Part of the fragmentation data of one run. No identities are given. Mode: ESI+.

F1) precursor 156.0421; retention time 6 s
Tall (over 33%): 72.937 113.964 131.974 156.042
Medium (8 to 33%): 74.097 90.948 114.965 115.964 130.063
Short (up to 8%): 74.938 99.982 102.949 132.975

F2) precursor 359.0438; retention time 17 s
Tall (over 33%): 269.048 359.043
Medium (8 to 33%): 62.982 132.003 199.990 204.024 257.048 287.059 301.038
Short (up to 8%): 96.922 134.019 138.052 146.019 160.034 189.060 191.040 226.006 255.032 270.052 271.063 283.028 315.054

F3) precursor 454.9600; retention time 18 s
Tall (over 33%): 80.948 396.990 418.982
Medium (8 to 33%): 96.922
Short (up to 8%): 82.973 84.931 112.849 232.234 311.048 331.044 397.992

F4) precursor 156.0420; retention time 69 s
Tall (over 33%): 72.937 113.963 131.974 156.042
Medium (8 to 33%): 74.097 74.938 90.948 114.965 115.964 123.045
Short (up to 8%): 108.958

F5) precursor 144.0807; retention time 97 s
Tall (over 33%): 84.960 122.019 144.081
Medium (8 to 33%): 102.970 121.966
Short (up to 8%): 56.965 72.081 82.010 82.931 97.008 120.024 120.981

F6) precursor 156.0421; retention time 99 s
Tall (over 33%): 72.937 113.964 156.042
Medium (8 to 33%): 74.096 90.947 115.964 131.974
Short (up to 8%): 82.074 114.965 130.063 132.958

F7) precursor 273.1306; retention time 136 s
Tall (over 33%): 273.130
Medium (8 to 33%): 58.066
Short (up to 8%): 81.070 107.034 116.022 148.007 148.115

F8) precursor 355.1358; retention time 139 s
Tall (over 33%): 355.136
Medium (8 to 33%): 190.123
Short (up to 8%): 67.958 130.975 191.126 328.874

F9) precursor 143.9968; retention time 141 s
Tall (over 33%): 84.960 122.019
Medium (8 to 33%): 97.008 102.970 120.023 120.981 121.966
Short (up to 8%): 60.987 62.929 78.997 103.956

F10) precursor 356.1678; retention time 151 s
Tall (over 33%): 356.169
Short (up to 8%): 70.091 188.965 250.052

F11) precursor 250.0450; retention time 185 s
Tall (over 33%): 232.170 250.044
Medium (8 to 33%): 61.973 107.086 112.055 218.204

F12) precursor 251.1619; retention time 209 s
Tall (over 33%): 251.162
Short (up to 8%): 111.914 200.790

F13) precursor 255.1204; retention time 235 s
Tall (over 33%): 255.120
Medium (8 to 33%): 84.960 158.928 232.927
Short (up to 8%): 54.008 231.864

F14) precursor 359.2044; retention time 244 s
Tall (over 33%): 359.204
Medium (8 to 33%): 313.197
Short (up to 8%): 52.031 233.122

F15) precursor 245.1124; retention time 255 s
Tall (over 33%): 245.112
Medium (8 to 33%): 74.108 106.086

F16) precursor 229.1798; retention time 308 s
Tall (over 33%): 58.485 62.760 98.975 137.485 154.423

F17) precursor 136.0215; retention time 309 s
Tall (over 33%): 136.021
Short (up to 8%): 61.918 67.054 76.928 76.932 79.054 93.070 103.002

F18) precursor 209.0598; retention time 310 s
Tall (over 33%): 209.060
Medium (8 to 33%): 84.960
Short (up to 8%): 118.100 134.069 149.059

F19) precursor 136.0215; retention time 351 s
Tall (over 33%): 136.021
Short (up to 8%): 53.986 56.973 70.942 79.054 93.070 107.085 109.076 115.121

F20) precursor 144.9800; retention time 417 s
Tall (over 33%): 121.966
Medium (8 to 33%): 62.929 103.955
Short (up to 8%): 144.982

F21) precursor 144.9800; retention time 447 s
Tall (over 33%): 121.966
Medium (8 to 33%): 62.929 103.955
Short (up to 8%): 144.982

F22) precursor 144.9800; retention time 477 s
Tall (over 33%): 121.966
Medium (8 to 33%): 62.929 103.956
Short (up to 8%): 144.982

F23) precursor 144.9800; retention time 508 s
Tall (over 33%): 121.966
Medium (8 to 33%): 62.929 103.956
Short (up to 8%): 144.982

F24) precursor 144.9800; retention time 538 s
Tall (over 33%): 121.966
Medium (8 to 33%): 62.929 103.955
Short (up to 8%): 144.982

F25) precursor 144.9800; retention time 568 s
Tall (over 33%): 121.966
Medium (8 to 33%): 62.929 103.955
Short (up to 8%): 144.982

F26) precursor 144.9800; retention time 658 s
Tall (over 33%): 121.966
Medium (8 to 33%): 62.929 103.956
Short (up to 8%): 120.965

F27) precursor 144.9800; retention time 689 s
Tall (over 33%): 121.966
Medium (8 to 33%): 62.929 103.955
Short (up to 8%): 144.982

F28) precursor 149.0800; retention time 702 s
Tall (over 33%): 149.082
Medium (8 to 33%): 141.065
Short (up to 8%): 56.980 68.050 108.056 108.098

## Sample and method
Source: Mus musculus
Mass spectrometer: Q Exactive
Study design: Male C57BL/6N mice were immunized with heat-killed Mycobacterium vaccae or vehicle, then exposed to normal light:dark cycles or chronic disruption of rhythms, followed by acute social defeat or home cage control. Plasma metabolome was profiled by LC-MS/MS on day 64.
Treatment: vehicle (borate-buffered saline)
Strain: C57BL/6N
Method: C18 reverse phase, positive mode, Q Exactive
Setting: chronic disruption of rhythms
Social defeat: yes
Material: blood plasma
Time: day 64
Latitude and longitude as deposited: 40.10 N, 107.25 W
Dataset: ONR Primary - plasma
